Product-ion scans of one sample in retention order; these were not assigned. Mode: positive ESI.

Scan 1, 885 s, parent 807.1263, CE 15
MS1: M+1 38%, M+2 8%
Ion m/z,I(rel) (%)
807.1244,100
744.2172,9
803.5978,6
224.8446,6
723.7832,5
667.3555,5
237.0763,5
141.1607,5
153.9463,5
110.0704,4
765.5042,4
744.8412,4
758.9214,4
139.1039,4
747.0471,4
278.9945,4
745.1488,4
784.9158,4

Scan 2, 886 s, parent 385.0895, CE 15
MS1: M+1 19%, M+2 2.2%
Ion m/z,I(rel) (%)
149.0232,100
193.0489,67
341.0641,30
385.0872,27
121.0293,15
385.0952,13
150.0271,8
194.0543,6
313.0667,5
342.0655,5
139.0382,2
297.0414,2
297.0338,2
285.1608,2
324.3208,1
225.0522,1
130.0515,1
195.0578,1

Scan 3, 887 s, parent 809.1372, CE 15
Ion m/z,I(rel) (%)
809.1425,100
149.0229,49
794.2624,38
110.0733,37
748.8284,32
129.1020,31
807.1218,30
741.5566,30
195.1106,28
193.0519,28
799.0592,27
807.3801,26
807.4858,26
742.3992,25
772.4891,25
787.8941,24
779.7312,23
112.0419,22

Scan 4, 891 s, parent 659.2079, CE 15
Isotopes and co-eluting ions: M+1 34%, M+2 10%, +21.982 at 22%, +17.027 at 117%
Ion m/z,I(rel) (%)
149.0235,100
193.0493,68
659.2096,63
121.0285,21
385.0903,15
341.0691,14
341.0608,13
150.0262,9
109.1013,8
301.1427,7
257.1181,7
533.1054,7
534.1055,6
342.0666,6
325.0688,5
385.0821,5
129.1008,4
194.0495,3

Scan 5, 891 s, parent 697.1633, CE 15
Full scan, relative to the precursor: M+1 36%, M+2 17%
Ion m/z,I(rel) (%)
697.1621,100
175.8959,15
149.0202,13
662.3420,11
577.1388,10
650.2900,9
193.0516,9
637.7180,9
654.9476,8
674.9545,7
540.2854,7
207.1249,7
623.8273,7
483.4412,7
639.3114,7
691.3440,6
561.4020,6
163.0909,6

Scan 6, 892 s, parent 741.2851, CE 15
Ion m/z,I(rel) (%)
149.0237,100
193.0490,91
741.2841,66
341.0615,19
467.1669,18
301.1425,16
257.1163,15
109.1019,14
530.7720,11
121.0311,11
237.0715,10
700.9254,9
468.1711,9
121.0270,8
302.1445,7
708.3269,7
150.0254,7
423.1408,7

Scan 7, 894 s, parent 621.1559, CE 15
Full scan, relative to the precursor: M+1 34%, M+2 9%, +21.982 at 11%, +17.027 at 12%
Ion m/z,I(rel) (%)
149.0236,100
621.1566,67
193.0489,66
577.1295,34
121.0278,18
385.0881,16
341.0655,11
577.1420,11
237.0756,10
150.0257,8
578.1393,7
429.1144,7
578.1259,6
325.0713,4
194.0509,4
533.1044,4
219.0661,3
386.0909,3

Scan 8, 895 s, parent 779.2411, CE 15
Ion m/z,I(rel) (%)
779.2397,100
136.0756,20
654.8278,14
750.8515,13
301.1456,13
629.6624,13
752.7090,13
193.0510,12
657.3953,11
638.1435,11
163.0390,11
155.1199,10
247.0749,10
617.3512,10
727.7454,9
763.9511,9
606.6411,9
672.4917,9

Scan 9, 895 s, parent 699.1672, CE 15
Ion m/z,I(rel) (%)
149.0241,100
129.1002,47
385.0856,41
695.9286,38
577.1323,36
193.0477,34
669.7382,31
237.0704,28
699.1636,28
385.0966,28
694.3486,27
547.5997,25
577.1178,24
582.8579,24
121.0274,22
578.1362,22
199.1645,20
237.0759,20

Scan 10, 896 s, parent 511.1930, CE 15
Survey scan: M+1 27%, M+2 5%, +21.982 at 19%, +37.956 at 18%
Ion m/z,I(rel) (%)
149.0235,100
193.0493,79
511.1967,42
385.0932,28
121.0287,20
341.0633,18
194.0512,12
301.1417,8
257.1191,6
109.1022,5
150.0260,4
319.1528,4
342.0665,3
386.0924,3
441.7603,3
341.0536,3
403.0981,2
239.1085,2

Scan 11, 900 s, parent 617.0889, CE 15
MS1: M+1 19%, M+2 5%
Ion m/z,I(rel) (%)
149.0236,100
193.0495,47
385.0892,25
577.1292,25
577.1406,16
121.0275,15
429.1219,11
237.0773,9
341.0579,6
553.9629,5
429.1052,5
436.0874,4
341.0696,4
191.0690,4
386.7526,4
459.2198,4
297.0393,4
198.1257,3

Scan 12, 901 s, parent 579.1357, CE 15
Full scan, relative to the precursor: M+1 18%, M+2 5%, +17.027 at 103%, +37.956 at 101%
Ion m/z,I(rel) (%)
149.0233,100
579.1366,46
193.0490,37
150.0267,34
194.0531,26
386.0938,21
121.0284,18
341.0658,11
151.0289,10
387.0963,6
385.0917,6
342.0694,6
386.0838,5
219.0649,3
343.0712,3
122.0323,3
139.0390,3
342.0614,2

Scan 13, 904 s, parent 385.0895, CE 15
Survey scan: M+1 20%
Ion m/z,I(rel) (%)
149.0234,100
193.0500,96
385.0890,37
341.0634,35
121.0284,19
150.0255,12
194.0519,6
313.0668,6
342.0668,4
153.0685,4
194.0576,3
314.0719,3
139.0417,3
151.0287,3
152.0643,2
219.0679,2
297.0375,2
175.0406,2

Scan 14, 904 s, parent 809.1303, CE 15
Ion m/z,I(rel) (%)
809.1287,100
149.0219,42
193.0524,39
193.0457,36
807.3524,31
128.1691,27
780.1990,26
731.7026,25
807.1299,25
662.6777,21
429.1233,19
790.7529,19
793.5621,19
757.4470,18
740.5266,18
765.0770,17
798.2785,17
248.2804,17

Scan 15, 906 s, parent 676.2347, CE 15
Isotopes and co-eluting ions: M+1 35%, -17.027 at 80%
Ion m/z,I(rel) (%)
659.2092,100
149.0237,98
193.0492,82
385.0894,46
660.2130,38
341.0647,35
301.1413,27
121.0292,16
641.1980,16
257.1168,14
533.1015,12
109.1010,11
493.1864,10
150.0272,10
194.0523,9
386.0936,8
302.1443,7
533.1104,7

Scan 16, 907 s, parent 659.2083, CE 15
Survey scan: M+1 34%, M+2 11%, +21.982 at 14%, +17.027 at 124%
Ion m/z,I(rel) (%)
149.0234,100
193.0489,57
659.2091,57
341.0640,28
121.0288,17
533.1034,11
257.1154,10
109.1019,9
150.0269,8
194.0523,7
385.0833,7
385.0940,7
301.1396,7
139.0399,3
493.1821,3
239.1075,3
386.0983,3
342.0703,3

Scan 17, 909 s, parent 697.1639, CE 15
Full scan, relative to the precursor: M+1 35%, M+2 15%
Ion m/z,I(rel) (%)
697.1628,100
149.0239,29
237.0737,14
352.1600,10
632.3591,9
429.1139,9
689.8309,9
136.0890,8
341.0624,8
655.3157,8
149.0159,7
561.3871,7
601.7240,7
361.6936,7
213.0911,7
617.4914,6
280.1014,6
380.7230,6

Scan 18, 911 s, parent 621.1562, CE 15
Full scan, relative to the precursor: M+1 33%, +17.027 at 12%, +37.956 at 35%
Ion m/z,I(rel) (%)
149.0233,100
621.1561,83
193.0495,68
577.1302,54
121.0284,19
385.0904,19
341.0656,15
578.1334,14
237.0764,14
150.0276,7
429.1136,7
194.0527,7
237.0703,5
325.0658,4
238.0777,3
175.0364,3
219.0668,3
579.1317,3

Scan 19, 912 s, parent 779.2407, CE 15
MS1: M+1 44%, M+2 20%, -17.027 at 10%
Ion m/z,I(rel) (%)
779.2350,100
779.2519,62
774.0898,21
193.0504,15
754.2114,10
719.2062,9
733.9631,9
777.0942,8
207.0652,8
705.3156,8
724.1317,8
748.3515,7
524.2742,7
684.7397,7
664.8027,6
718.8842,6
149.0242,6
138.0560,6

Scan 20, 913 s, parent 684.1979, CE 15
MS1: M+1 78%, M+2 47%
Ion m/z,I(rel) (%)
341.0169,100
429.0876,38
221.0836,36
355.0677,32
207.0322,32
342.0173,29
281.0502,23
430.0879,22
266.9980,21
147.0652,20
324.9862,19
400.9830,16
343.0130,14
356.0677,14
222.0857,8
684.1986,8
267.9966,8
149.0453,7

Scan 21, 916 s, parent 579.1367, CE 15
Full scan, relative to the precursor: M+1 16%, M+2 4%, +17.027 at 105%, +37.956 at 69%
Ion m/z,I(rel) (%)
149.0236,100
193.0493,51
579.1370,48
150.0261,31
386.0917,26
194.0537,23
121.0283,22
385.0873,14
342.0686,12
341.0638,7
122.0310,5
387.0895,5
341.0717,4
151.0290,3
534.1010,3
387.1028,3
195.0543,3
313.0692,3

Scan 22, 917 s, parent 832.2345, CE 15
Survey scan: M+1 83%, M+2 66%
Ion m/z,I(rel) (%)
355.0683,100
281.0501,69
221.0839,56
341.0163,32
356.0686,31
266.9979,29
147.0660,22
207.0316,19
282.0500,18
357.0652,17
326.9655,11
429.0854,9
342.0161,9
832.2393,9
283.0477,8
415.0402,8
415.0290,7
326.9581,6

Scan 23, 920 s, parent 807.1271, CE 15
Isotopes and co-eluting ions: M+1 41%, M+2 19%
Ion m/z,I(rel) (%)
807.1265,100
237.0774,8
193.0495,4
800.3908,2
802.0173,2
149.0602,2
557.2287,2
792.3434,2
797.6194,2
341.0644,2
283.2622,2
533.1029,2
629.3858,2
803.0045,2
109.0976,2
169.1358,2
195.0901,2
624.3064,2

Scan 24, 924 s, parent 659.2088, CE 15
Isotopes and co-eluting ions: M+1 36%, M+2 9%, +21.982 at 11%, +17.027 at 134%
Ion m/z,I(rel) (%)
149.0233,100
193.0490,64
659.2092,55
341.0641,23
385.0905,20
121.0283,18
150.0265,10
194.0522,9
301.1420,9
109.1021,8
533.1035,8
257.1155,8
342.0684,6
467.1718,5
237.0757,3
534.1039,3
325.0717,3
533.1150,2

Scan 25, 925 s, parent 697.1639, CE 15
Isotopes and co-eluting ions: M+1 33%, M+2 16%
Ion m/z,I(rel) (%)
697.1653,100
149.0247,26
193.0509,20
237.0762,12
311.2966,8
551.5010,8
577.1224,7
109.1024,6
425.8051,6
621.1588,6
653.9969,6
661.3166,6
681.3309,6
636.9089,5
620.3002,5
553.1281,5
259.9721,5
669.9211,5

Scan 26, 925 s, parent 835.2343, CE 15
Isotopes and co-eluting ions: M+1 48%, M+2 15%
Ion m/z,I(rel) (%)
355.0676,100
357.0651,98
281.0508,84
221.0839,80
356.0696,75
282.0501,55
283.0475,52
147.0652,38
266.9988,35
358.0659,29
222.0846,27
343.0128,24
223.0820,22
326.9618,18
268.0005,18
268.9963,18
835.2352,17
208.0322,16

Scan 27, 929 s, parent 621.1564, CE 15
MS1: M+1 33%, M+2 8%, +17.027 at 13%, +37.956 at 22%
Ion m/z,I(rel) (%)
149.0232,100
621.1564,92
193.0491,72
577.1313,47
121.0281,22
385.0887,22
578.1336,15
237.0752,14
341.0618,13
150.0270,9
194.0524,8
429.1178,7
341.0704,4
175.0398,4
533.1042,4
579.1368,4
325.0716,3
219.0650,3

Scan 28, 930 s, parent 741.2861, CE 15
Ion m/z,I(rel) (%)
149.0232,100
193.0491,87
741.2789,63
741.2924,59
341.0649,39
109.1014,34
301.1374,23
301.1461,19
237.0741,16
257.1129,11
467.1622,11
150.0252,11
467.1762,9
724.2856,9
423.1453,9
341.0564,8
121.0290,8
239.1040,7

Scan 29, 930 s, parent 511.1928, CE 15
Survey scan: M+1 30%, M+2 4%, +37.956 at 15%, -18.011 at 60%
Ion m/z,I(rel) (%)
149.0232,100
193.0498,83
511.1938,65
385.0895,33
121.0298,29
341.0647,20
301.1419,12
150.0263,8
386.0960,7
194.0530,6
422.4654,5
302.1445,3
319.1517,3
422.4795,3
467.1643,3
109.1021,3
342.0774,3
386.0855,3

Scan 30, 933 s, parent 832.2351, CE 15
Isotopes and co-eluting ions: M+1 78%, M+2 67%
Ion m/z,I(rel) (%)
355.0684,100
281.0499,75
221.0840,52
356.0689,32
266.9980,29
341.0157,29
207.0320,21
147.0657,21
282.0509,20
357.0670,19
832.2387,12
415.0338,12
326.9650,12
400.9828,12
283.0482,11
429.0844,10
267.9968,9
342.0174,8

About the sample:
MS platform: Waters SYNAPT G2-S
